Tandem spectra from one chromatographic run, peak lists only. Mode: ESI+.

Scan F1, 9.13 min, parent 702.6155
- minor (≤ 10 %): 95.0856 / 496.3980 / 700.5247
- moderate (10–50 %): 105.0320 / 163.0759 / 209.1213 / 243.1807 / 307.2657 / 310.2810 / 321.7519 / 343.1530 / 361.2357 / 419.2360 / 699.5335 / 700.5957
- major (> 50 %): 309.2777 / 365.1342 / 702.6256

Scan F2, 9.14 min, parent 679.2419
- minor (≤ 10 %): 159.0797 / 267.1539 / 281.2104 / 284.2618 / 367.1397 / 477.3871 / 659.5687 / 663.4552 / 665.4570 / 676.5356 / 676.6123 / 677.5128
- moderate (10–50 %): 283.2619 / 337.1026 / 338.1068 / 366.1389 / 677.6157
- major (> 50 %): 365.1357

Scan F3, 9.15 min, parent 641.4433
- minor (≤ 10 %): 115.1099 / 173.1535 / 174.1552 / 214.1567 / 215.1587 / 272.1959 / 301.7148 / 309.2786 / 411.3651 / 629.4512 / 629.9518 / 630.4548 / 638.5433
- moderate (10–50 %): 638.9695 / 639.4698 / 641.4464
- major (> 50 %): 637.9654 / 638.4662

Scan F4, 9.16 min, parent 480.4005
- minor (≤ 10 %): 105.0698 / 112.0444 / 112.0864 / 120.0880 / 124.0904 / 135.1144 / 181.1264 / 423.0232
- moderate (10–50 %): 111.0431 / 128.0623 / 133.0991 / 141.1121 / 146.0747 / 161.0952 / 162.1029 / 180.1088 / 465.3792
- major (> 50 %): 179.1051

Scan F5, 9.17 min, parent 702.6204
- moderate (10–50 %): 139.1517 / 175.1299 / 269.2393 / 289.2367 / 310.2794 / 311.2906 / 343.1492 / 366.1424 / 401.2281 / 503.4026 / 682.5587 / 686.6028 / 699.5461 / 700.5165 / 700.5976
- major (> 50 %): 309.2771 / 365.1353 / 702.6251

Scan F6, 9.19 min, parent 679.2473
- minor (≤ 10 %): 193.1514 / 243.1001 / 267.1161 / 267.1548 / 284.2644 / 339.1027 / 367.1428 / 663.4542 / 675.4852 / 676.4884 / 677.5046 / 677.6124
- moderate (10–50 %): 283.2632 / 338.1052 / 366.1385 / 676.6017
- major (> 50 %): 337.1035 / 365.1351

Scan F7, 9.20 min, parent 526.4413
- minor (≤ 10 %): 111.0785 / 119.0832 / 194.1220 / 196.1378 / 411.3047
- moderate (10–50 %): 93.0687 / 99.0427 / 100.0497 / 109.0989 / 113.0610 / 133.0986 / 175.1069 / 209.1272 / 212.1335 / 237.1514 / 327.1992
- major (> 50 %): 193.1208 / 211.1319

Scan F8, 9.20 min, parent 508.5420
- minor (≤ 10 %): 105.0728 / 107.0836 / 119.0901 / 121.1019 / 131.0782 / 137.1003 / 175.1458 / 180.1085 / 191.1068 / 206.1021 / 256.2647 / 269.2493 / 423.0520 / 469.4659 / 483.8282
- moderate (10–50 %): 209.1588 / 505.3803
- major (> 50 %): 508.5434

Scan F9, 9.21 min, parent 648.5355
- minor (≤ 10 %): 109.0636 / 117.0939 / 135.1172 / 141.1133 / 221.1549 / 281.1838 / 381.3523 / 396.3725 / 436.8784
- moderate (10–50 %): 255.2286 / 283.2625 / 323.2943 / 338.1030 / 361.2353 / 645.4625 / 646.4637 / 646.5146
- major (> 50 %): 337.1044

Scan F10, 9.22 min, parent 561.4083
- minor (≤ 10 %): 121.1011 / 175.1089 / 209.1099 / 230.1618 / 247.0904 / 249.1385 / 262.2512 / 263.2244 / 269.2455 / 365.1992 / 453.2647 / 523.4307 / 529.4709 / 542.4734
- moderate (10–50 %): 255.2322 / 337.1038 / 559.3781
- major (> 50 %): 561.4108

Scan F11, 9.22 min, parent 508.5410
- minor (≤ 10 %): 99.0441 / 105.0667 / 116.1064 / 124.0816 / 127.0762 / 133.1072 / 177.1194 / 209.1502 / 210.1145 / 222.1405 / 239.2348 / 339.0389 / 371.1600 / 469.3396
- moderate (10–50 %): 256.2641 / 284.2902 / 505.3772
- major (> 50 %): 508.5438

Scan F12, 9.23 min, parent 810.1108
- minor (≤ 10 %): 193.1156 / 253.1904 / 295.1894 / 538.5815
- moderate (10–50 %): 117.0913 / 173.1545 / 183.2088 / 231.1953 / 233.1758 / 279.2303 / 284.2629 / 337.1051 / 365.1289 / 805.5291 / 807.5682 / 808.5344
- major (> 50 %): 283.2624 / 810.1114

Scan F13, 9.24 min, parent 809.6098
- minor (≤ 10 %): 133.0865 / 157.1204 / 165.0908 / 316.2553 / 808.0820
- moderate (10–50 %): 116.1119 / 127.1049 / 177.1087 / 231.1940 / 233.1781 / 284.2678 / 365.1357 / 366.1326 / 511.3345 / 807.5481 / 807.6104
- major (> 50 %): 283.2628 / 809.6150

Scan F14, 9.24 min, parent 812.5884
- moderate (10–50 %): 117.0887 / 173.1532 / 233.1761 / 284.2660 / 285.2640 / 351.2193 / 365.1317 / 366.1424 / 445.3253 / 695.7889 / 808.6825 / 809.6818 / 810.6966
- major (> 50 %): 283.2619 / 809.6150 / 810.1157 / 810.6171 / 812.5959

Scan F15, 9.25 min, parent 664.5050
- minor (≤ 10 %): 263.1274 / 269.2433 / 270.2521 / 656.5004 / 658.4604 / 660.6052 / 661.4749 / 662.5089 / 662.5369
- moderate (10–50 %): 117.0912 / 173.1520 / 233.1774 / 269.7278 / 656.9948 / 661.5374 / 661.8500 / 662.5969
- major (> 50 %): 664.5090

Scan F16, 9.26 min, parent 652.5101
- minor (≤ 10 %): 149.0933 / 267.1606 / 297.1692 / 381.2549 / 619.5032 / 649.5018
- moderate (10–50 %): 123.0803 / 251.1745 / 283.2657 / 305.2508 / 317.2140 / 338.1012 / 362.2372 / 379.2447 / 380.2547 / 411.3580
- major (> 50 %): 337.1026 / 361.2328

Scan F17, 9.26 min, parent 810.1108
- minor (≤ 10 %): 174.1563 / 235.1927 / 285.2661 / 773.5504 / 803.8891 / 804.6258 / 807.5762
- moderate (10–50 %): 115.1103 / 117.0886 / 133.0842 / 173.1543 / 175.1339 / 231.1960 / 284.2657 / 365.1358 / 808.5825
- major (> 50 %): 283.2624 / 810.1116

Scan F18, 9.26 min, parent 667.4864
- minor (≤ 10 %): 175.1306 / 233.1779 / 353.0727 / 365.1370 / 653.4859 / 656.4972 / 658.4653 / 658.9812 / 664.3946 / 665.1371
- moderate (10–50 %): 117.0891 / 173.1522 / 655.9987 / 657.0005 / 665.5167
- major (> 50 %): 664.5100 / 665.0090 / 667.4893

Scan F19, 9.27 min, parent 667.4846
- minor (≤ 10 %): 115.1098 / 173.1527 / 231.1946 / 233.1715 / 366.1399 / 656.9953 / 657.5009 / 658.4760 / 658.9795 / 663.5080 / 663.5426 / 663.8099
- moderate (10–50 %): 655.9932 / 656.4939 / 665.5122
- major (> 50 %): 664.5081 / 665.0101 / 667.4911

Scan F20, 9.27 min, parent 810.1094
- minor (≤ 10 %): 227.2062 / 231.1983 / 284.2652 / 289.2345 / 366.1341 / 371.2467 / 385.8024 / 801.5984 / 807.5260 / 808.5563
- moderate (10–50 %): 115.1117 / 117.0906 / 173.1525 / 233.1685 / 365.1338 / 808.6056
- major (> 50 %): 283.2621 / 810.1158

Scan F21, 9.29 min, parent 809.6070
- minor (≤ 10 %): 117.0920 / 121.1010 / 233.1743 / 251.1844 / 285.2707 / 337.1035 / 471.3414 / 677.4711 / 801.6143 / 806.6060 / 807.5649
- moderate (10–50 %): 115.1120 / 173.1538 / 231.1964 / 284.2659 / 365.1366
- major (> 50 %): 283.2625 / 809.6144

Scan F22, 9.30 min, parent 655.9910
- moderate (10–50 %): 173.1523 / 214.1558 / 231.1946 / 272.2011 / 283.2617 / 298.7409 / 309.2792 / 310.2773 / 337.1069 / 338.1097 / 361.2320 / 379.2440 / 380.2514 / 402.2298 / 411.3599 / 653.5186
- major (> 50 %): 401.2287 / 655.9993

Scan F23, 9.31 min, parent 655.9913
- moderate (10–50 %): 115.1106 / 231.1909 / 269.7154 / 283.2593 / 291.2088 / 298.7418 / 327.7603 / 337.1000 / 338.1056 / 361.2389 / 402.2316 / 652.5107 / 653.5072 / 654.0087
- major (> 50 %): 173.1537 / 309.2798 / 401.2273 / 655.9949

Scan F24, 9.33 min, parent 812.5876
- minor (≤ 10 %): 115.1102 / 117.0923 / 174.1564 / 231.1930 / 233.1741 / 284.2684 / 500.3378 / 810.6908
- moderate (10–50 %): 173.1536 / 283.2615 / 365.1350 / 499.3365 / 808.6793 / 809.6830 / 810.6177
- major (> 50 %): 809.6154 / 810.1139 / 812.5914

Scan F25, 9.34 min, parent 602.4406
- moderate (10–50 %): 107.0835 / 109.0988 / 192.1249 / 207.1021 / 227.1790 / 227.1982 / 255.2411 / 260.2409 / 261.1110 / 272.2020 / 293.2078 / 317.1737 / 365.1338 / 411.3616 / 412.3644 / 567.4631 / 588.5314
- major (> 50 %): 602.4461

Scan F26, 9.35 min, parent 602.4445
- minor (≤ 10 %): 107.0485 / 107.0839 / 123.1177 / 145.1004 / 153.1183 / 175.1097 / 183.1144 / 205.1326 / 210.1113 / 462.8378
- moderate (10–50 %): 157.0983 / 317.1715 / 318.1754 / 412.3622 / 413.3698 / 599.4305
- major (> 50 %): 411.3604 / 602.4415

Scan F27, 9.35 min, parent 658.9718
- moderate (10–50 %): 115.1116 / 117.0925 / 175.1342 / 231.1946 / 233.1734 / 269.7202 / 299.2379 / 301.2151 / 307.2592 / 401.2292 / 655.4863 / 656.5791 / 656.9987 / 658.9745
- major (> 50 %): 173.1537 / 309.2785 / 656.0005 / 656.4946

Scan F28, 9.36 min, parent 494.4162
- minor (≤ 10 %): 93.0705 / 101.0593 / 102.0622 / 105.0311 / 105.0695 / 119.0499 / 119.0835 / 134.1049 / 147.1153 / 163.0752 / 164.0822 / 176.1120 / 194.1247
- moderate (10–50 %): 99.0445 / 133.1016 / 175.1104 / 297.2784
- major (> 50 %): 193.1217

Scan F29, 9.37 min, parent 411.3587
- minor (≤ 10 %): 119.0857 / 129.0691 / 150.1366 / 163.0763 / 168.1858 / 174.1367 / 175.1087 / 179.1783 / 185.1593 / 215.1819 / 219.2047 / 253.1996 / 299.2643 / 351.1520 / 392.3435 / 409.3575
- moderate (10–50 %): 409.3803
- major (> 50 %): 411.3611

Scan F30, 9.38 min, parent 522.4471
- minor (≤ 10 %): 95.0507 / 109.1028 / 153.1307 / 164.0771 / 165.1622 / 181.1210 / 221.1458 / 240.2288 / 300.2935 / 325.2669 / 383.3267 / 522.4467
- moderate (10–50 %): 163.0733 / 191.1753 / 193.1253 / 324.2973 / 507.4290
- major (> 50 %): 323.2948

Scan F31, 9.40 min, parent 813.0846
- minor (≤ 10 %): 116.1158 / 233.1738 / 371.2340 / 808.7001 / 809.6843
- moderate (10–50 %): 115.1094 / 117.0906 / 173.1528 / 231.1962 / 283.2627 / 284.2654 / 366.1385 / 811.1170
- major (> 50 %): 365.1346 / 809.6152 / 810.1130 / 810.6185 / 813.0939

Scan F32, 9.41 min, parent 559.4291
- minor (≤ 10 %): 160.0715 / 187.0551 / 269.2312 / 275.1601 / 337.1126 / 357.2771 / 540.2107 / 556.3992
- moderate (10–50 %): 121.0266 / 135.1031 / 189.1028 / 285.2474 / 290.2330 / 293.2859 / 521.4191 / 542.4893 / 557.4296
- major (> 50 %): 559.4327

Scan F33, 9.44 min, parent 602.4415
- minor (≤ 10 %): 121.0593 / 204.1513 / 286.2769 / 295.1809 / 319.1842 / 411.3539 / 567.4701 / 599.5043
- moderate (10–50 %): 100.0834 / 317.1694 / 318.1701 / 365.1324 / 366.1386 / 397.3798 / 588.5349 / 599.4274 / 600.4309
- major (> 50 %): 602.4484

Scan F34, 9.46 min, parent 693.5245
- minor (≤ 10 %): 117.0902 / 231.1939 / 269.7171 / 283.2610 / 309.2757 / 349.2349 / 381.1057 / 685.0128 / 686.0137 / 690.5170 / 690.5815 / 691.5608 / 692.0200
- moderate (10–50 %): 173.1523 / 255.2316 / 685.5201 / 691.5096
- major (> 50 %): 693.5258

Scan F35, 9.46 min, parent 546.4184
- moderate (10–50 %): 133.0842 / 138.9758 / 142.0750 / 189.0902 / 215.1382 / 223.1431 / 236.1816 / 247.1777 / 252.8803 / 256.9305 / 262.2027 / 271.1959 / 283.2570 / 293.8890 / 406.3679 / 529.3666
- major (> 50 %): 233.1120 / 546.4191

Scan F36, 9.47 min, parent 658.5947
- minor (≤ 10 %): 256.2331 / 283.2585 / 311.2899 / 402.2245 / 639.5421
- moderate (10–50 %): 141.1145 / 195.1209 / 233.0763 / 255.2309 / 307.2618 / 310.2802 / 401.2281 / 641.5635 / 655.9944 / 656.4871 / 656.5663 / 658.5995
- major (> 50 %): 309.2758

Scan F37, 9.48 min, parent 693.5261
- minor (≤ 10 %): 115.0760 / 115.1113 / 117.0917 / 173.1532 / 231.1929 / 255.2305 / 269.7144 / 281.2434 / 283.2630 / 298.7417 / 309.2749 / 685.5190 / 687.4982 / 687.9857 / 691.4735 / 691.5330
- moderate (10–50 %): 685.0141
- major (> 50 %): 693.5293

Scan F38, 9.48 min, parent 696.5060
- minor (≤ 10 %): 115.1100 / 117.0899 / 133.0872 / 231.1962 / 233.1732 / 241.1990 / 283.2615 / 309.2772 / 356.7776 / 377.2322 / 685.0156 / 685.5128 / 688.0031
- moderate (10–50 %): 173.1537 / 694.5332 / 696.5104
- major (> 50 %): 693.5305 / 694.0327

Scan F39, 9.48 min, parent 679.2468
- minor (≤ 10 %): 123.0780 / 173.1533 / 231.1901 / 233.0784 / 239.1683 / 270.7246 / 283.1472 / 339.1132 / 361.2389 / 367.1393 / 379.2446 / 677.4825 / 677.5335 / 677.5923
- moderate (10–50 %): 338.1074 / 366.1363
- major (> 50 %): 337.1042 / 365.1351

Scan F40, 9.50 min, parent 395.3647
- minor (≤ 10 %): 117.0705 / 129.0714 / 144.0892 / 196.1280 / 227.1826 / 289.2873
- moderate (10–50 %): 105.0686 / 107.0814 / 111.1180 / 119.0814 / 145.1032 / 157.1032 / 159.1177 / 195.1210 / 247.2371 / 287.2716 / 377.3254
- major (> 50 %): 395.3658

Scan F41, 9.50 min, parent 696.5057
- minor (≤ 10 %): 115.1121 / 117.0906 / 231.1963 / 233.1728 / 241.2005 / 281.2473 / 309.2751 / 685.5187 / 686.0160 / 687.4924 / 693.0194 / 693.6043
- moderate (10–50 %): 173.1524 / 685.0178 / 694.5328
- major (> 50 %): 693.5298 / 694.0308 / 696.5087

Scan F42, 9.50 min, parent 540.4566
- minor (≤ 10 %): 100.0457 / 133.0978 / 165.1239 / 177.1289 / 194.1241 / 209.1174 / 213.1316 / 213.1502 / 282.2781 / 365.1385 / 524.4229
- moderate (10–50 %): 99.0432 / 129.0533 / 175.1141 / 193.1201 / 195.1362 / 212.1351
- major (> 50 %): 211.1324

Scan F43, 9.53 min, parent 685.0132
- moderate (10–50 %): 173.1527 / 174.1571 / 175.1300 / 231.1949 / 233.1766 / 269.7163 / 289.2312 / 365.1428 / 366.1390 / 385.8051 / 401.2331 / 403.2436 / 681.5607 / 682.5625 / 682.9744 / 683.1718 / 683.5053
- major (> 50 %): 685.0192

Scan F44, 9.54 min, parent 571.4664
- minor (≤ 10 %): 117.0681 / 133.0978 / 175.1124 / 177.1062 / 187.0989 / 226.9459 / 251.0754 / 261.1931 / 284.2761 / 286.2405 / 314.2716 / 523.9547 / 528.0037 / 535.4579 / 553.5183 / 569.4328
- moderate (10–50 %): 412.3651
- major (> 50 %): 411.3590

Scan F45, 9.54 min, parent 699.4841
- minor (≤ 10 %): 115.1135 / 173.1543 / 174.1582 / 214.1530 / 231.1970 / 301.2163 / 310.2795 / 311.2142 / 687.4991 / 687.9894 / 695.5302 / 695.8483
- moderate (10–50 %): 309.2780 / 697.5143 / 699.4869
- major (> 50 %): 696.0079 / 696.5092 / 697.0134

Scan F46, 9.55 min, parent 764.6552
- minor (≤ 10 %): 133.1012 / 141.1122 / 173.1526 / 308.2658 / 365.1329 / 366.1593 / 372.7857 / 419.2575 / 445.2852 / 463.2960 / 699.4963 / 761.5668 / 761.5809
- moderate (10–50 %): 284.2629 / 307.2600 / 762.6422
- major (> 50 %): 283.2619 / 764.6561

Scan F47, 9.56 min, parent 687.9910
- moderate (10–50 %): 115.1106 / 117.0902 / 173.1513 / 174.1573 / 231.1933 / 233.1738 / 255.2345 / 269.7165 / 289.2361 / 298.7414 / 359.2493 / 401.2243 / 684.4792 / 685.6340 / 686.0215 / 687.9967
- major (> 50 %): 685.0185 / 685.5151

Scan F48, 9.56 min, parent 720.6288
- minor (≤ 10 %): 139.1494 / 159.1132 / 269.2483 / 283.1709 / 309.2789 / 321.2067 / 381.1114 / 411.3892 / 649.5028 / 703.5371 / 718.0251
- moderate (10–50 %): 281.2478 / 284.2655 / 307.2651 / 717.5278 / 718.6257
- major (> 50 %): 283.2620 / 720.6324

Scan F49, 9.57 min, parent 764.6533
- minor (≤ 10 %): 147.1168 / 177.1212 / 233.1735 / 241.1976 / 244.1678 / 307.2599 / 309.2808 / 323.2246 / 365.1435 / 365.2850 / 435.2344 / 525.8677 / 762.5960 / 762.6512
- moderate (10–50 %): 284.2670 / 323.2974
- major (> 50 %): 283.2628 / 764.6605

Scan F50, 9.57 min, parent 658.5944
- minor (≤ 10 %): 135.1162 / 173.1309 / 293.2141 / 307.2691 / 311.2889 / 322.2501 / 377.2350 / 449.8048 / 623.5261 / 643.5742
- moderate (10–50 %): 99.0441 / 310.2819 / 317.1743 / 459.3640 / 642.5742 / 656.4973
- major (> 50 %): 309.2773 / 658.5945

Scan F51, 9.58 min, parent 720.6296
- minor (≤ 10 %): 125.0913
- moderate (10–50 %): 159.1374 / 188.1446 / 243.1741 / 251.1257 / 284.2640 / 307.2609 / 327.7552 / 377.2335 / 381.1102 / 448.2924 / 634.4717 / 684.5888 / 717.5232 / 718.6105 / 718.9646
- major (> 50 %): 283.2633 / 720.6337

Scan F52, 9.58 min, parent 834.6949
- minor (≤ 10 %): 111.0827 / 121.1085 / 271.1503 / 293.1433 / 295.2610 / 307.2631 / 308.3574 / 377.3021 / 699.9752 / 832.5987
- moderate (10–50 %): 265.2442 / 310.2820 / 311.2879 / 365.1302 / 831.6166 / 832.6797
- major (> 50 %): 309.2793 / 834.7010

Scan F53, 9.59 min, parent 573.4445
- minor (≤ 10 %): 94.0745 / 111.1246 / 231.0797 / 234.0783 / 270.2574 / 301.2179 / 385.7639 / 441.4072
- moderate (10–50 %): 251.1761 / 261.1200 / 283.2621 / 291.1554 / 295.2576 / 309.2775 / 365.1368 / 411.3611 / 571.4683
- major (> 50 %): 573.4462

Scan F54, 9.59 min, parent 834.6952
- minor (≤ 10 %): 136.1267 / 145.1078 / 159.1337 / 201.1601 / 214.1597 / 233.1971 / 319.7404 / 610.3965 / 785.5777 / 832.1288 / 832.5978 / 833.1527
- moderate (10–50 %): 307.2711 / 310.2809 / 832.6368 / 832.6876
- major (> 50 %): 309.2774 / 834.7018

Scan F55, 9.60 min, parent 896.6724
- minor (≤ 10 %): 174.1515 / 289.2344 / 562.4025 / 731.4929 / 892.6420
- moderate (10–50 %): 117.0886 / 175.1317 / 233.1770 / 283.2596 / 337.2768 / 365.1282 / 585.4474 / 893.6461 / 893.6854 / 894.1828 / 894.6346 / 894.6917
- major (> 50 %): 896.6756

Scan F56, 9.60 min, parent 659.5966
- minor (≤ 10 %): 115.1112 / 186.1293 / 233.1333 / 308.2910 / 310.2809 / 311.2928 / 345.2328 / 401.2291 / 460.3672 / 640.5809 / 657.3701 / 657.4649 / 657.6301
- moderate (10–50 %): 404.2486 / 459.3687 / 657.5070 / 659.5976
- major (> 50 %): 309.2778

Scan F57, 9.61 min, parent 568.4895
- minor (≤ 10 %): 110.0729 / 164.1190
- moderate (10–50 %): 93.0668 / 119.0836 / 139.0762 / 145.1019 / 157.0839 / 161.1343 / 163.1080 / 181.1230 / 216.9179 / 222.1580 / 239.1640 / 240.1672 / 283.2634 / 309.2836
- major (> 50 %): 151.0747 / 221.1530

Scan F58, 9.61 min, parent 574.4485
- moderate (10–50 %): 141.1665 / 145.0982 / 189.1249 / 195.1322 / 235.1319 / 247.1623 / 249.2138 / 261.1089 / 270.2638 / 275.0832 / 337.1043 / 338.1060 / 365.1387 / 450.3700 / 540.4656 / 572.4210 / 572.8942
- major (> 50 %): 574.4525

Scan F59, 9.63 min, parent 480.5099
- minor (≤ 10 %): 102.0924 / 112.0885 / 133.0819 / 149.0910 / 209.0149 / 226.8918 / 254.1497 / 267.1416 / 274.1013 / 463.4200 / 466.4379 / 477.3905
- moderate (10–50 %): 105.0728 / 141.1129 / 256.2613 / 435.3734 / 465.3766
- major (> 50 %): 480.5114

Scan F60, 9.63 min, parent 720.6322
- moderate (10–50 %): 231.1956 / 233.1696 / 284.2651 / 307.2641 / 308.2611 / 309.2785 / 381.1073 / 522.4067 / 555.4196 / 566.6913 / 683.5844 / 705.5297 / 717.5135 / 718.4769 / 718.5704 / 718.6197
- major (> 50 %): 283.2618 / 720.6332

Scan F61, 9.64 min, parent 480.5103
- minor (≤ 10 %): 74.9837 / 179.1811 / 207.2138 / 239.1455 / 250.1436 / 271.2648 / 278.1482 / 318.9302 / 337.1042 / 365.1366 / 371.0947 / 379.3166 / 413.3836 / 465.3730 / 478.3945 / 478.8816
- moderate (10–50 %): 141.1150
- major (> 50 %): 480.5127

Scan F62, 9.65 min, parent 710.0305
- minor (≤ 10 %): 135.1171 / 159.1122 / 239.1568 / 243.0965 / 310.2826 / 323.2915 / 367.1449 / 459.2608 / 573.9175 / 656.4729 / 706.4886 / 706.6002 / 707.5743 / 708.0571 / 710.0345
- moderate (10–50 %): 309.2780 / 366.1390
- major (> 50 %): 365.1352

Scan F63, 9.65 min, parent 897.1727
- moderate (10–50 %): 115.0693 / 115.1093 / 117.0908 / 173.1526 / 174.1561 / 175.1340 / 231.1922 / 233.1722 / 248.1571 / 371.2365 / 429.2851 / 563.3927 / 615.3821 / 835.5227 / 838.2949 / 893.6634 / 894.6931
- major (> 50 %): 897.1808

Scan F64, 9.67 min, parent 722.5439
- minor (≤ 10 %): 108.0858 / 307.2641 / 349.2586 / 351.1933 / 714.0342 / 719.4933 / 720.0049 / 720.2172
- moderate (10–50 %): 115.1126 / 117.0907 / 284.2680 / 381.1128 / 719.5531 / 719.6358 / 720.5651
- major (> 50 %): 283.2626 / 720.6310 / 722.5522

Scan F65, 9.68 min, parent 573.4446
- minor (≤ 10 %): 97.0655 / 157.1148 / 231.0644 / 269.2482 / 270.2539 / 281.2556 / 309.2375 / 309.2748 / 337.1889 / 339.3316 / 365.1324 / 536.4764 / 537.9907 / 556.4208 / 570.5076
- moderate (10–50 %): 239.1661 / 337.1086
- major (> 50 %): 573.4481

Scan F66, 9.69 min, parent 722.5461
- minor (≤ 10 %): 115.1090 / 117.0891 / 233.1696 / 245.2219 / 285.2645 / 308.2612 / 309.2762 / 382.1114 / 714.5517 / 715.0297 / 720.2244
- moderate (10–50 %): 284.2671 / 307.2725 / 381.1108 / 720.5355
- major (> 50 %): 283.2616 / 720.6332 / 722.5518

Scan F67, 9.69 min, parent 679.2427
- minor (≤ 10 %): 109.0677 / 267.1604 / 284.2658 / 309.2701 / 323.2982 / 377.3289 / 379.2483 / 391.2419 / 675.5191 / 676.5142 / 676.6058 / 677.5211 / 677.6110
- moderate (10–50 %): 283.2634 / 338.1086 / 366.1382
- major (> 50 %): 337.1033 / 365.1357

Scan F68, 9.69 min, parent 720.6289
- minor (≤ 10 %): 115.1096 / 174.1577 / 308.2652 / 309.2833 / 337.1036 / 365.1362 / 381.1089 / 714.0278 / 717.5807 / 718.5458
- moderate (10–50 %): 173.1530 / 233.1734 / 284.2650 / 307.2626 / 717.5207 / 718.6125
- major (> 50 %): 283.2620 / 720.6339

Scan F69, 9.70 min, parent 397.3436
- minor (≤ 10 %): 121.0967 / 130.0763 / 143.1077 / 145.0971 / 176.0652 / 183.1173 / 187.1505 / 193.0272 / 297.1257 / 309.2132 / 329.2413 / 337.1051 / 377.3239 / 378.3260 / 379.3108
- moderate (10–50 %): 195.1261 / 395.3674
- major (> 50 %): 397.3460

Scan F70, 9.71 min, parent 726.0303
- minor (≤ 10 %): 117.0882 / 327.2262 / 337.1012 / 361.2418 / 366.1327 / 381.1028 / 709.5205 / 714.0367 / 715.0406 / 716.5198 / 722.6485
- moderate (10–50 %): 173.1536 / 714.5420 / 724.0582 / 726.0364
- major (> 50 %): 722.5527 / 723.0526 / 723.5549

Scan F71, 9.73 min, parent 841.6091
- minor (≤ 10 %): 174.1603 / 228.2044 / 270.2538 / 302.2191 / 455.3450 / 831.0934 / 838.7280
- moderate (10–50 %): 115.1097 / 117.0901 / 173.1513 / 227.1992 / 233.1765 / 662.5974 / 680.6207
- major (> 50 %): 838.6331 / 839.1419 / 839.6398 / 841.6176

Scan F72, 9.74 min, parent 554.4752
- minor (≤ 10 %): 99.0470 / 111.0741 / 117.0959 / 123.0824 / 151.1077 / 184.0410 / 189.0508 / 242.1338 / 249.1413 / 265.2665 / 300.2521 / 521.5266
- moderate (10–50 %): 194.1244 / 212.1344 / 536.4974 / 538.5191
- major (> 50 %): 193.1205 / 211.1322

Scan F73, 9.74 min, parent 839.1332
- minor (≤ 10 %): 116.1148 / 177.1134 / 233.1771 / 244.1674 / 255.1470 / 269.2447 / 289.2343 / 310.2817 / 503.8315 / 659.4692 / 835.7085 / 836.6966
- moderate (10–50 %): 115.1118 / 117.0900 / 173.1516 / 309.2754 / 836.6348
- major (> 50 %): 839.1359

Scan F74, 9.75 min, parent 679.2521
- minor (≤ 10 %): 117.0856 / 173.1563 / 207.1364 / 214.1549 / 284.2651 / 309.2778 / 323.2919 / 338.1083 / 339.1104 / 361.2390 / 676.6051 / 677.5399 / 677.6075
- moderate (10–50 %): 283.2625 / 337.1044 / 366.1382 / 367.1389
- major (> 50 %): 365.1352

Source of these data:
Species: Homo sapiens
Acquired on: maXis
Preparation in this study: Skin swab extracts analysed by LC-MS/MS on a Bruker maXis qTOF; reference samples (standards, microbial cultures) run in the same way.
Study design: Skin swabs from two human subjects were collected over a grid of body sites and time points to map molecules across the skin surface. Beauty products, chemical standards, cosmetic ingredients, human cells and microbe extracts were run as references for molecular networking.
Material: skin swab
Title: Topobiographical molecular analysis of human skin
